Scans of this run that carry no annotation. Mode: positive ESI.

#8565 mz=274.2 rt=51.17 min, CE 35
* 191.9 6
* 225.1 11
* 243.1 4
* 257.0 100

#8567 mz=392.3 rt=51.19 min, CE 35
* 112.7 9
* 140.9 26
* 148.9 100
* 149.9 36
* 167.0 25
* 242.8 21
* 280.0 52
* 357.1 23
* 360.6 42
* 375.4 22

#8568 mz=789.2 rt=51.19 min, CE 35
* 364.2 5
* 581.6 13
* 603.5 100
* 658.7 9
* 743.1 16
* 753.3 9
* 770.8 28
* 780.5 54

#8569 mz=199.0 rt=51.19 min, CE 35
* 80.9 13
* 86.0 12
* 87.1 24
* 92.8 24
* 110.9 52
* 121.1 40
* 125.1 15
* 157.9 100
* 163.2 18
* 181.0 40

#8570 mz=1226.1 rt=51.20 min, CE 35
* 616.5 100

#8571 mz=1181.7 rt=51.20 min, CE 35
* 473.4 100
* 553.3 52

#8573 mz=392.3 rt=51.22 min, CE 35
* 149.1 35
* 159.0 40
* 188.8 26
* 278.9 69
* 279.9 48
* 285.1 24
* 315.3 43
* 329.4 100
* 357.2 21
* 374.2 80

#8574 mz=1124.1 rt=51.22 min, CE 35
* 438.5 82
* 547.2 100
* 858.0 82
* 974.9 65

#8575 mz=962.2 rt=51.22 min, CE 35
* 611.7 100

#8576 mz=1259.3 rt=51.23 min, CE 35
* 352.9 100

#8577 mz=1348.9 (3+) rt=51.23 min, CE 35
* 1860.2 12
* 1928.2 13
* 1970.5 21
* 1979.8 100
* 1983.1 23
* 1984.0 21
* 1987.0 23
* 1994.8 13
* 1995.8 20
* 1998.2 23

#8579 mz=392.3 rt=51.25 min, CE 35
* 149.0 70
* 150.0 58
* 164.9 30
* 167.8 38
* 261.6 84
* 274.4 37
* 279.0 84
* 280.1 100
* 310.8 33
* 374.5 94

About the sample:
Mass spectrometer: LTQ-FT (Thermo Fisher Scientific)
This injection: blank injection
Project: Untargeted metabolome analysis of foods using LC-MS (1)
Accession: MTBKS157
